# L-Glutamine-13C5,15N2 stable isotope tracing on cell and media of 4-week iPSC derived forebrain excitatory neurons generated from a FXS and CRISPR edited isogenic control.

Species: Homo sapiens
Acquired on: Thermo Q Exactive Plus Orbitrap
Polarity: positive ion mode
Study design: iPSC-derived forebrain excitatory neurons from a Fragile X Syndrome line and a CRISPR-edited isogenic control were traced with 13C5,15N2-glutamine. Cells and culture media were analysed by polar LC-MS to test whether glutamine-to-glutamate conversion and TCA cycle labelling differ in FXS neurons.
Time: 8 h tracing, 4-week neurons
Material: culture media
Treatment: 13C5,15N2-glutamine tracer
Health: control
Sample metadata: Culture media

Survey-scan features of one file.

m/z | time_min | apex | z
74.097 | 0.22 | 3.6e6 | -
74.097 | 0.32 | 3.7e6 | -
88.076 | 0.34 | 4.3e6 | -
116.071 | 0.37 | 1.8e6 | -
114.067 | 0.37 | 1.5e6 | -
72.081 | 0.37 | 8.0e5 | -
130.159 | 0.41 | 2.5e7 | -
131.163 | 0.49 | 2.2e6 | -
88.076 | 0.54 | 4.5e6 | -
74.097 | 0.61 | 3.8e6 | -
104.107 | 0.68 | 3.1e6 | -
114.067 | 0.68 | 1.3e6 | -
88.076 | 0.85 | 4.1e6 | -
74.097 | 0.97 | 3.8e6 | -
116.071 | 1.02 | 1.8e6 | -
114.067 | 1.02 | 1.2e6 | -
74.097 | 1.09 | 3.7e6 | -
98.072 | 1.09 | 7.9e5 | -
237.196 | 1.12 | 1.1e6 | 1
116.071 | 1.14 | 1.6e6 | -
100.113 | 1.14 | 7.6e5 | -
88.076 | 1.51 | 4.4e6 | -
100.113 | 1.51 | 7.3e5 | -
74.097 | 1.53 | 3.7e6 | -
116.071 | 1.55 | 1.5e6 | -
114.067 | 1.70 | 1.2e6 | -
74.097 | 1.72 | 3.5e6 | -
116.144 | 1.72 | 2.0e6 | 1
72.081 | 1.72 | 9.3e5 | -
88.076 | 1.75 | 4.1e6 | -
116.144 | 1.80 | 1.9e6 | 1
130.159 | 1.85 | 2.3e6 | -
74.097 | 1.89 | 3.7e6 | -
812.545 | 1.89 | 8.9e5 | 1
840.575 | 1.89 | 7.7e5 | 1
627.535 | 1.89 | 7.3e5 | 1
702.214 | 1.92 | 7.7e5 | 1
663.454 | 1.94 | 3.4e6 | 1
768.554 | 1.94 | 2.5e6 | 1
680.481 | 1.94 | 2.3e6 | 1
752.558 | 1.94 | 1.5e6 | 1
750.543 | 1.94 | 1.2e6 | 1
724.528 | 1.94 | 1.1e6 | 1
770.568 | 1.94 | 1.1e6 | 1
754.573 | 1.94 | 9.6e5 | 1
766.538 | 1.94 | 9.3e5 | 1
628.195 | 1.94 | 8.1e5 | 1
708.512 | 1.94 | 7.7e5 | 1
430.380 | 1.97 | 7.8e5 | 1
786.600 | 1.99 | 8.1e6 | 1
784.585 | 1.99 | 6.3e6 | 1
782.569 | 1.99 | 6.1e6 | 1
810.600 | 1.99 | 5.5e6 | 1
808.585 | 1.99 | 3.6e6 | 1
812.615 | 1.99 | 3.3e6 | -
780.553 | 1.99 | 1.9e6 | 1
744.553 | 1.99 | 8.8e5 | -
838.631 | 1.99 | 7.8e5 | 1
84.285 | 1.99 | 7.5e5 | -
760.585 | 2.01 | 3.2e7 | 1
732.554 | 2.01 | 3.0e7 | 1
758.569 | 2.01 | 1.6e7 | 1
393.286 | 2.01 | 1.6e7 | 1
730.538 | 2.01 | 9.8e6 | 1
376.259 | 2.01 | 7.4e6 | 1
756.554 | 2.01 | 4.4e6 | 1
707.542 | 2.01 | 3.2e6 | 1
728.523 | 2.01 | 1.5e6 | 1
84.509 | 2.01 | 1.5e6 | -
81.394 | 2.01 | 1.5e6 | -
184.073 | 2.01 | 1.2e6 | -
754.537 | 2.01 | 1.1e6 | 1
806.569 | 2.01 | 8.8e5 | 1
746.568 | 2.01 | 8.5e5 | -
836.615 | 2.01 | 7.6e5 | 1
421.317 | 2.04 | 1.2e6 | 1
718.537 | 2.04 | 7.9e5 | 1
415.211 | 2.04 | 7.4e5 | 1
404.207 | 2.06 | 1.9e7 | 1
788.615 | 2.06 | 3.7e6 | 1
704.523 | 2.06 | 3.6e6 | 1
243.183 | 2.06 | 3.6e6 | 2
267.123 | 2.06 | 3.3e6 | 1
121.065 | 2.06 | 1.9e6 | 1
402.248 | 2.06 | 8.1e5 | -
387.180 | 2.09 | 3.9e7 | 1
734.568 | 2.09 | 1.4e7 | 1
432.238 | 2.09 | 1.0e7 | 1
706.538 | 2.09 | 7.8e6 | -
105.070 | 2.09 | 4.9e6 | 1
813.620 | 2.09 | 1.6e6 | -
403.175 | 2.09 | 1.3e6 | 1
118.065 | 2.09 | 1.1e6 | -
113.060 | 2.09 | 9.0e5 | -
746.605 | 2.09 | 8.4e5 | 1
111.081 | 2.09 | 7.8e5 | -
413.176 | 2.09 | 7.6e5 | -
369.170 | 2.09 | 7.6e5 | -
318.191 | 2.09 | 7.4e5 | -
430.203 | 2.09 | 7.4e5 | -
219.138 | 2.11 | 7.8e6 | 1
316.212 | 2.11 | 4.7e6 | 1
283.118 | 2.11 | 2.6e6 | 1
470.144 | 2.11 | 2.0e6 | 1
448.233 | 2.11 | 1.5e6 | 1
119.049 | 2.11 | 1.4e6 | -
298.186 | 2.11 | 1.3e6 | -
255.159 | 2.11 | 1.3e6 | -
91.055 | 2.11 | 1.0e6 | -
87.045 | 2.11 | 9.6e5 | -
177.091 | 2.11 | 9.3e5 | -
109.102 | 2.11 | 8.7e5 | -
344.186 | 2.11 | 8.1e5 | -
269.138 | 2.11 | 7.8e5 | -
209.154 | 2.11 | 7.7e5 | -
95.086 | 2.11 | 7.6e5 | -
284.207 | 2.13 | 3.0e8 | 1
267.180 | 2.13 | 1.9e7 | 1
254.160 | 2.13 | 3.7e6 | -
328.233 | 2.13 | 3.4e6 | 1
123.081 | 2.13 | 2.6e6 | 1
312.238 | 2.13 | 2.4e6 | -
228.196 | 2.13 | 1.7e6 | -
177.112 | 2.13 | 1.5e6 | -
327.159 | 2.13 | 9.0e5 | -
205.155 | 2.13 | 8.9e5 | -
237.134 | 2.13 | 8.7e5 | -
193.144 | 2.13 | 8.5e5 | -
272.186 | 2.13 | 8.0e5 | -
161.129 | 2.13 | 7.7e5 | -
285.204 | 2.13 | 7.5e5 | -
240.181 | 2.16 | 6.7e8 | 1
223.154 | 2.16 | 1.4e8 | 1
103.076 | 2.16 | 3.3e7 | 1
268.212 | 2.16 | 1.5e7 | 1
147.102 | 2.16 | 1.5e7 | 1
241.178 | 2.16 | 3.0e6 | -
731.606 | 2.16 | 1.6e6 | 1
191.128 | 2.16 | 1.4e6 | -
241.165 | 2.16 | 1.4e6 | -
121.101 | 2.16 | 7.7e5 | -
703.575 | 2.18 | 3.1e6 | 1
160.043 | 2.20 | 8.9e6 | 1
335.106 | 2.20 | 8.8e6 | 1
176.071 | 2.20 | 4.9e6 | 1
86.097 | 2.20 | 1.4e6 | -
217.122 | 2.20 | 1.0e6 | -
289.162 | 2.20 | 1.0e6 | -
380.164 | 2.23 | 3.5e6 | 1
97.065 | 2.23 | 1.2e6 | -
245.136 | 2.23 | 1.1e6 | -
115.076 | 2.23 | 7.6e5 | -
357.088 | 2.23 | 7.4e5 | -
161.096 | 2.25 | 2.5e6 | 1
496.340 | 2.25 | 1.3e6 | 1
270.191 | 2.28 | 4.1e6 | 1
253.165 | 2.28 | 3.9e6 | 1
179.107 | 2.28 | 1.2e6 | 1
209.138 | 2.32 | 5.3e7 | 1
226.165 | 2.32 | 1.1e7 | 1
226.180 | 2.32 | 3.6e6 | 1
244.191 | 2.32 | 1.9e6 | 1
254.196 | 2.32 | 1.2e6 | -
165.112 | 2.35 | 1.7e7 | -
86.097 | 2.35 | 6.7e6 | 1
133.086 | 2.39 | 2.3e6 | 1
89.060 | 2.39 | 1.5e6 | -
174.113 | 2.39 | 8.4e5 | -
344.228 | 2.39 | 8.0e5 | -
239.139 | 2.39 | 7.6e5 | -
165.112 | 2.42 | 3.0e7 | 1
182.139 | 2.42 | 7.1e6 | 1
302.196 | 2.42 | 4.3e6 | 1
177.127 | 2.42 | 3.4e6 | 1
239.149 | 2.42 | 1.8e6 | -
130.086 | 2.42 | 1.7e6 | -
369.351 | 2.42 | 1.4e6 | 1
163.112 | 2.42 | 8.6e5 | -
400.102 | 2.44 | 6.7e6 | 1
171.113 | 2.44 | 3.6e6 | 1
195.123 | 2.44 | 3.1e6 | 1
192.160 | 2.44 | 2.1e6 | 1
156.138 | 2.44 | 1.9e6 | -
104.071 | 2.44 | 1.1e6 | -
307.115 | 2.44 | 1.0e6 | 1
222.116 | 2.47 | 4.4e6 | -
116.071 | 2.47 | 2.2e6 | -
114.092 | 2.49 | 7.6e6 | 1
330.191 | 2.49 | 1.0e6 | 1
178.123 | 2.66 | 2.1e6 | -
114.092 | 2.68 | 7.5e6 | -
86.097 | 2.76 | 3.4e6 | -
100.113 | 2.76 | 8.3e5 | -
74.097 | 2.80 | 4.4e6 | -
88.076 | 2.80 | 4.3e6 | -
104.107 | 2.80 | 3.9e6 | 1
171.149 | 2.80 | 3.0e6 | -
72.081 | 2.80 | 1.7e6 | -
111.092 | 2.80 | 9.4e5 | -
79.022 | 2.83 | 4.5e6 | -
